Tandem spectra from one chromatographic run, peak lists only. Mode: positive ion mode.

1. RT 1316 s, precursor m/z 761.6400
[184.094:999];[185.062:202];[186.099:40];[742.735:106];[743.760:76];[761.647:75]

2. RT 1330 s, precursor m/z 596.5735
[147.933:844];[163.154:781];[249.250:972];[411.271:867];[424.356:999];[537.262:931];[563.158:879]

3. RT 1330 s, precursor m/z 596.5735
[152.196:56];[282.224:88];[311.272:52];[340.286:77];[383.264:65];[384.474:50];[425.264:60];[446.056:62];[467.339:108];[468.238:59];
[508.463:63];[511.005:120];[519.635:62];[522.476:112];[523.276:187];[533.331:138];[536.128:204];[537.163:68];[538.301:217];[539.421:158];
[541.420:84];[560.557:76];[561.392:72];[573.393:88];[578.234:497];[579.484:999];[583.859:56];[588.056:54]

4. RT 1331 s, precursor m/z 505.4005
[151.167:70];[364.245:86];[371.216:66];[375.286:70];[405.125:54];[407.205:112];[417.155:57];[419.171:79];[420.019:84];[421.072:67];
[431.251:67];[432.299:55];[433.208:75];[443.363:55];[445.261:387];[446.307:84];[447.332:321];[449.543:73];[460.754:109];[464.464:53];
[469.544:65];[475.146:56];[476.123:107];[487.432:693];[488.261:389];[489.201:86];[496.825:999];[497.452:855]

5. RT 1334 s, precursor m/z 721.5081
[104.114:287];[113.968:284];[143.977:281];[155.094:242];[183.192:316];[184.075:999];[242.256:325];[457.200:256];[560.498:294];[601.845:285];
[624.880:385]

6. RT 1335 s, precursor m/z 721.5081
[184.027:18];[465.377:22];[473.258:20];[501.180:17];[533.344:17];[547.372:17];[563.395:21];[580.536:21];[591.359:30];[595.321:18];
[619.280:18];[621.297:19];[633.336:21];[636.359:65];[637.161:33];[647.328:34];[658.641:26];[661.396:63];[662.677:34];[663.584:29];
[675.575:34];[677.375:20];[685.552:31];[702.607:31];[703.531:150];[704.637:43];[712.265:21];[721.505:999]

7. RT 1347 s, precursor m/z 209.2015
[100.110:186];[121.101:26];[124.125:211];[135.175:29];[139.114:454];[149.042:803];[150.042:26];[151.097:68];[152.160:494];[153.170:136];
[163.131:94];[166.213:70];[167.075:589];[167.913:44];[182.206:781];[189.784:31];[191.119:999];[192.145:324]

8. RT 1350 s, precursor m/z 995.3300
[374.374:193];[391.162:239];[617.349:196];[712.591:254];[714.483:233];[727.494:286];[741.464:736];[742.640:466];[774.029:191];[804.743:409];
[827.787:207];[892.671:281];[894.614:202];[910.508:651];[918.984:218];[921.662:226];[931.811:368];[934.951:374];[935.589:340];[936.688:799];
[937.633:223];[942.773:250];[961.960:224];[967.271:213];[976.714:265];[977.780:999];[978.886:331];[986.053:314]

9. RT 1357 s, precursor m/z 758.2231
[147.066:190];[149.045:536];[167.056:53];[207.033:95];[209.012:20];[221.085:477];[223.064:35];[225.044:247];[239.096:135];[267.000:62];
[281.052:999];[285.011:114];[295.104:31];[299.063:631];[324.988:21];[326.967:113];[341.019:725];[344.977:145];[355.071:447];[359.030:450];
[400.986:51];[415.038:559];[429.090:167];[460.952:26];[475.005:66];[503.110:41]

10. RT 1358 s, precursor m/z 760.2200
[147.066:249];[149.045:730];[184.074:339];[207.033:109];[221.085:545];[222.086:154];[225.044:274];[239.096:146];[281.052:999];[282.053:408];
[283.049:359];[285.011:108];[299.063:594];[300.063:261];[301.060:230];[341.019:551];[342.020:328];[343.017:338];[355.071:322];[356.072:199];
[357.070:187];[359.030:348];[360.030:211];[361.027:183];[415.038:303];[416.039:257];[417.036:395];[431.088:110]

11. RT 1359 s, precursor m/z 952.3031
[237.130:112];[311.188:27];[607.144:21];[681.151:53];[901.959:43];[903.195:999];[934.638:22]

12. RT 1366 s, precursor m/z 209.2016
[107.131:13];[113.141:19];[122.996:12];[135.139:29];[137.070:11];[139.124:261];[149.018:423];[152.147:211];[153.117:83];[163.172:27];
[167.113:211];[167.998:19];[173.205:21];[177.029:11];[191.033:494];[207.037:15];[209.198:999]

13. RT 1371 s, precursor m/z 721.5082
[184.135:143];[328.996:122];[385.271:109];[387.247:139];[465.423:140];[477.321:156];[481.385:118];[483.393:122];[489.381:97];[497.389:93];
[531.392:111];[533.289:107];[589.334:141];[591.185:352];[604.679:116];[615.277:110];[636.383:167];[637.164:130];[639.486:93];[647.425:97];
[658.373:89];[661.509:512];[662.815:134];[663.558:262];[665.354:99];[685.337:175];[703.466:999];[704.635:221]

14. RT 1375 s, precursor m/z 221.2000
[93.085:36];[108.963:48];[111.125:43];[113.056:72];[123.117:73];[125.061:87];[135.108:41];[136.153:117];[137.159:57];[151.087:53];
[159.195:59];[161.084:383];[162.108:409];[163.124:205];[164.186:113];[165.169:113];[175.153:310];[177.171:115];[179.111:131];[193.137:259];
[203.207:999];[204.172:498];[206.779:34]

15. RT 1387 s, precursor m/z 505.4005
[235.154:23];[253.168:71];[255.118:25];[271.258:26];[281.323:34];[307.287:27];[351.219:27];[391.444:27];[406.390:22];[407.474:55];
[414.012:34];[417.259:40];[420.166:33];[421.295:62];[426.451:75];[445.403:117];[447.275:99];[448.142:36];[459.275:24];[461.399:24];
[469.223:27];[475.324:23];[486.740:48];[487.472:241];[488.348:199];[496.875:644];[497.504:126];[505.407:999]

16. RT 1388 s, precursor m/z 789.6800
[184.041:999];[185.003:256];[186.010:87];[733.334:31];[771.662:262]

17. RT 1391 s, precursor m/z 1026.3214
[237.129:111];[681.250:29];[755.227:55];[976.377:154];[977.323:999]

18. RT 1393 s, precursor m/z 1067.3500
[955.676:151];[1007.489:23];[1011.666:999]

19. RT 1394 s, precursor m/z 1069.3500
[349.274:54];[389.365:29];[425.374:35];[617.409:60];[759.544:102];[760.694:46];[784.703:26];[785.560:87];[787.579:211];[788.434:256];
[836.664:26];[859.764:84];[876.673:63];[912.152:54];[922.491:53];[933.303:49];[940.010:51];[957.661:98];[984.880:34];[1007.012:54];
[1013.661:999];[1035.766:29];[1049.270:55]

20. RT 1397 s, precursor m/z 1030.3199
[237.065:44];[238.094:25];[239.137:25];[759.287:28];[776.640:21];[979.853:106];[980.538:266];[981.303:999]

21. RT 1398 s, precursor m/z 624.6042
[251.741:77];[297.191:267];[313.330:87];[335.259:146];[355.155:83];[368.373:134];[432.218:87];[463.910:94];[475.276:85];[477.434:107];
[485.676:83];[494.287:132];[504.470:82];[539.262:163];[543.297:90];[563.599:100];[564.447:298];[565.462:119];[566.583:134];[567.643:261];
[568.418:418];[578.259:93];[602.514:106];[606.592:999];[607.522:273];[615.475:576];[616.195:583];[616.906:220]

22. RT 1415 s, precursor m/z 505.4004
[283.114:40];[293.365:30];[317.209:30];[379.172:27];[385.272:43];[391.234:33];[399.464:35];[404.268:35];[407.320:243];[408.237:30];
[417.191:46];[419.918:41];[421.074:37];[445.193:116];[446.238:52];[447.203:85];[449.454:42];[452.234:28];[459.238:31];[461.388:43];
[463.110:51];[469.093:56];[469.949:39];[485.951:34];[487.412:301];[488.365:115];[497.047:762];[505.393:999]

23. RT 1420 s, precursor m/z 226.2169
[86.102:951];[100.103:999];[109.131:22];[122.141:22];[127.145:38];[141.093:652];[141.834:34];[150.178:101];[166.103:755];[167.142:654];
[168.193:179];[180.153:20];[182.180:22];[184.169:45];[184.935:28];[194.168:37];[208.088:287];[209.188:96]

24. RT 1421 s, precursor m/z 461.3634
[83.100:70];[85.089:324];[97.119:21];[99.064:375];[141.100:789];[148.958:107];[155.143:598];[255.153:24];[287.054:24];[289.103:999];
[303.107:851];[307.169:367];[321.165:286];[329.175:26];[401.286:47];[402.996:68];[425.137:27];[443.315:110];[444.264:32];[452.879:63]

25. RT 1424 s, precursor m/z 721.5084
[104.014:755];[179.849:724];[244.868:764];[267.299:752];[293.956:737];[350.773:678];[392.365:747];[399.957:775];[598.252:658];[598.308:690];
[607.402:999];[612.812:723]

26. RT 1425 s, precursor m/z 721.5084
[379.326:113];[419.363:85];[443.372:92];[447.436:102];[481.424:139];[501.268:88];[547.548:133];[591.304:213];[598.066:110];[601.825:114];
[605.295:162];[622.696:89];[636.332:377];[637.173:125];[639.357:188];[646.356:136];[647.347:114];[660.703:255];[661.439:831];[663.465:745];
[664.344:188];[677.024:167];[678.362:143];[685.689:154];[686.806:126];[702.946:178];[703.607:999];[704.629:605]

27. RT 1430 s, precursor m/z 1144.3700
[241.168:414];[353.658:206];[566.299:245];[655.675:943];[658.855:318];[698.403:422];[801.635:406];[809.688:699];[835.434:391];[862.671:235];
[892.712:329];[958.767:481];[960.628:427];[978.594:246];[1056.762:407];[1059.080:506];[1060.094:368];[1069.041:309];[1070.365:290];[1084.175:999];
[1085.936:362];[1086.862:607];[1091.997:409];[1094.295:377];[1108.039:662];[1112.099:711];[1126.681:847];[1127.289:218]

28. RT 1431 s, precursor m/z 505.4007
[199.108:52];[209.158:45];[229.129:57];[252.952:76];[329.736:36];[341.132:65];[375.183:37];[384.290:47];[404.429:48];[407.331:68];
[420.907:93];[423.284:43];[427.439:41];[428.408:36];[445.211:181];[446.336:91];[447.141:188];[448.158:106];[449.669:44];[464.218:48];
[469.337:37];[470.310:39];[475.456:38];[487.352:390];[488.351:213];[497.005:999];[497.897:47];[499.271:57]

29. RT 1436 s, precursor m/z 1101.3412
[237.076:25];[756.875:21];[818.552:20];[831.327:25];[1041.924:31];[1042.916:33];[1051.949:88];[1053.240:999];[1066.013:27];[1083.958:43];
[1085.143:30]

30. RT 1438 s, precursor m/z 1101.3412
[305.381:30];[755.504:156];[756.550:251];[757.625:63];[791.601:35];[801.554:46];[829.313:47];[830.315:55];[837.801:29];[895.612:38];
[907.880:32];[969.698:38];[995.494:33];[1038.164:57];[1040.026:30];[1040.970:34];[1041.753:52];[1043.013:29];[1045.680:47];[1046.992:30];
[1051.120:131];[1052.295:999];[1057.770:45];[1065.257:50];[1075.834:97];[1082.915:169];[1083.721:57];[1086.973:57]

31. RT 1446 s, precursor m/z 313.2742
[71.059:67];[95.071:334];[97.098:186];[109.112:280];[111.132:66];[137.164:105];[151.156:65];[165.187:56];[239.214:814];[257.261:999];
[295.147:104]

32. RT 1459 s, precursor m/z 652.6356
[295.188:82];[309.363:206];[311.329:222];[385.383:97];[396.447:161];[424.293:127];[434.113:91];[479.130:92];[483.443:130];[496.597:82];
[497.298:92];[538.707:227];[547.120:83];[568.193:129];[571.125:79];[579.323:118];[589.358:108];[592.645:299];[593.674:104];[594.547:215];
[595.431:78];[596.479:128];[616.350:85];[617.434:81];[624.780:120];[634.724:780];[635.519:999];[644.387:81]

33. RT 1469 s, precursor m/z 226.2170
[57.998:25];[86.098:945];[100.092:999];[110.010:22];[123.138:242];[141.089:538];[150.135:174];[154.161:42];[155.147:62];[166.101:881];
[167.215:617];[169.219:63];[180.202:21];[184.197:103];[185.056:44];[193.226:30];[198.243:41];[208.222:348];[209.168:111]

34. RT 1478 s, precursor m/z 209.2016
[124.087:101];[139.167:213];[140.052:12];[149.033:346];[153.186:81];[163.118:22];[165.083:16];[167.127:209];[173.146:12];[177.033:15];
[182.234:465];[191.070:424];[192.203:193];[209.205:999]

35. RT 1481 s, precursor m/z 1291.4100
[453.764:129];[517.337:182];[543.269:288];[663.153:249];[671.325:120];[911.579:651];[1042.045:386];[1119.223:149];[1126.121:241];[1133.135:487];
[1141.212:192];[1165.016:148];[1186.674:547];[1191.443:115];[1205.595:133];[1206.416:299];[1213.937:339];[1232.927:999];[1241.923:111];[1242.919:413];
[1246.684:514];[1248.086:153];[1253.278:223];[1255.356:143];[1258.199:190];[1259.921:99];[1263.991:187];[1272.710:221]

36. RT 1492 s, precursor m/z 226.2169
[86.114:829];[100.115:848];[101.097:22];[123.117:153];[124.167:22];[140.109:45];[141.145:569];[149.104:21];[150.107:167];[165.127:37];
[166.121:999];[167.160:651];[169.165:83];[180.222:28];[184.039:79];[185.081:22]

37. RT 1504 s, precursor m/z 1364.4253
[560.532:289];[772.441:360];[811.593:497];[853.846:238];[883.732:149];[951.260:108];[956.218:999];[994.760:623];[1024.852:134];[1080.860:256];
[1109.561:123];[1112.784:91];[1280.723:241];[1302.876:546];[1305.207:212];[1307.588:96];[1314.933:353];[1322.278:176]

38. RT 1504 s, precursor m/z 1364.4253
[874.642:297];[901.129:271];[1015.359:314];[1039.589:250];[1052.402:186];[1053.464:217];[1084.469:178];[1162.801:238];[1213.979:110];[1231.882:297];
[1246.231:132];[1259.965:741];[1263.235:112];[1277.355:420];[1278.987:122];[1282.887:177];[1289.972:382];[1291.540:92];[1301.873:649];[1303.941:378];
[1305.886:478];[1306.841:299];[1318.228:429];[1320.727:249];[1346.083:999];[1347.036:866]

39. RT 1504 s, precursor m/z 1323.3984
[92.915:32];[133.039:26];[138.952:30];[163.062:48];[170.787:42];[207.070:92];[223.064:108];[237.080:999];[238.081:217];[239.077:71];
[347.101:31];[357.860:31];[485.376:29];[492.334:30];[744.849:37];[780.048:29];[806.505:29];[879.260:41];[1304.103:34]

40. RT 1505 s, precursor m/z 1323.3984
[149.046:27];[207.069:52];[223.065:109];[225.042:36];[237.080:999];[238.080:188];[250.298:26];[311.100:48];[381.886:25];[730.199:27];
[835.699:28];[851.021:24]

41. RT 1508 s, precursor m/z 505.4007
[235.094:43];[253.019:54];[261.315:33];[269.102:50];[281.276:77];[285.256:34];[301.025:33];[325.164:40];[375.300:35];[379.248:35];
[391.186:57];[406.051:39];[429.174:38];[431.266:56];[443.296:54];[445.189:155];[446.300:49];[447.163:200];[448.182:45];[463.025:43];
[464.391:33];[470.405:40];[487.347:299];[488.305:222];[496.796:466];[497.427:240];[498.870:38];[505.395:999]

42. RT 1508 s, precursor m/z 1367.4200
[341.720:420];[753.488:297];[853.086:280];[894.778:467];[998.388:867];[1023.595:417];[1041.026:338];[1079.461:279];[1081.936:415];[1096.172:221];
[1112.374:999];[1196.632:394];[1217.771:225];[1219.408:335];[1239.392:520];[1256.566:208];[1263.050:516];[1271.149:240];[1284.092:241];[1286.161:346];
[1304.397:369];[1307.116:811];[1316.846:394];[1323.575:371];[1331.561:324];[1333.884:233];[1348.955:798];[1350.123:689]

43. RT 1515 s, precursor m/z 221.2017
[109.126:90];[110.999:114];[127.087:66];[133.162:59];[147.192:60];[151.175:77];[161.990:434];[163.160:172];[165.134:158];[173.206:129];
[175.188:189];[177.085:58];[179.157:211];[185.198:176];[193.193:284];[203.131:999];[204.089:441];[209.022:146]

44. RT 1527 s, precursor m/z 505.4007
[253.057:125];[268.998:29];[271.224:31];[281.221:28];[283.204:57];[284.869:31];[305.267:33];[307.241:36];[330.331:30];[345.036:33];
[355.206:52];[364.049:38];[373.135:31];[379.285:44];[387.219:51];[405.081:44];[417.435:61];[421.195:47];[427.285:47];[443.392:31];
[445.148:231];[446.063:94];[447.269:173];[486.236:34];[487.349:250];[488.329:190];[497.141:460];[505.407:999]

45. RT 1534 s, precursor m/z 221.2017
[58.933:65];[109.047:72];[113.128:74];[135.888:48];[137.081:116];[161.126:302];[162.126:367];[165.186:87];[175.210:306];[177.228:91];
[178.205:64];[179.220:223];[193.115:251];[203.124:999];[204.178:708]

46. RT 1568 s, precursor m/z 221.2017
[119.147:47];[125.153:50];[133.125:110];[136.173:118];[145.136:96];[147.176:60];[151.200:47];[161.008:405];[162.092:401];[163.141:86];
[165.213:63];[173.153:95];[175.227:152];[177.172:86];[180.156:93];[193.090:250];[203.195:999];[204.211:547];[205.111:76];[209.057:55]

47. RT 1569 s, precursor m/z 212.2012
[58.032:52];[86.120:999];[100.089:482];[112.103:50];[113.146:33];[124.117:53];[138.124:26];[141.140:429];[142.098:20];[152.131:280];
[153.157:167];[166.213:42];[170.208:87];[194.069:198]

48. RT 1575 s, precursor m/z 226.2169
[86.106:787];[100.117:949];[127.139:39];[128.160:26];[141.118:471];[150.181:125];[155.203:57];[165.190:36];[166.114:999];[167.156:488];
[168.170:173];[180.110:52];[184.135:61];[208.253:192];[209.175:69]

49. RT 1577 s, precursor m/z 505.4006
[243.190:35];[253.011:127];[269.072:34];[282.141:30];[283.110:38];[322.984:29];[329.359:28];[355.082:31];[393.267:31];[417.467:33];
[420.253:33];[421.093:52];[428.382:30];[431.305:27];[443.190:33];[444.724:34];[445.348:71];[446.103:43];[447.225:132];[461.359:38];
[463.243:31];[464.268:37];[470.322:28];[487.452:339];[488.336:117];[496.279:51];[497.080:510];[505.396:999]

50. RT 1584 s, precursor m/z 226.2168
[86.079:380];[100.109:429];[123.090:79];[126.160:17];[127.142:18];[128.135:12];[141.184:191];[142.123:9];[150.128:89];[166.118:360];
[167.180:247];[168.212:84];[169.123:14];[180.128:13];[185.007:13];[208.144:82];[209.232:46];[226.215:999]

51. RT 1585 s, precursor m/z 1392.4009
[699.715:129];[713.630:135];[823.442:98];[854.001:174];[964.989:146];[1040.063:120];[1044.011:117];[1093.287:90];[1220.951:146];[1243.245:148];
[1256.849:206];[1276.203:144];[1285.490:108];[1288.520:90];[1296.785:98];[1307.187:218];[1327.230:675];[1329.019:100];[1331.616:204];[1332.426:394];
[1348.935:214];[1353.111:229];[1356.585:170];[1357.443:271];[1373.422:138];[1374.303:756];[1375.190:999];[1379.900:114]

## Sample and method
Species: Homo sapiens
Instrument: LTQ Velos ETD
Clinical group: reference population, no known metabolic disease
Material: cerebrospinal fluid
Method: LC-MS/MS lipidomics, positive mode
Project: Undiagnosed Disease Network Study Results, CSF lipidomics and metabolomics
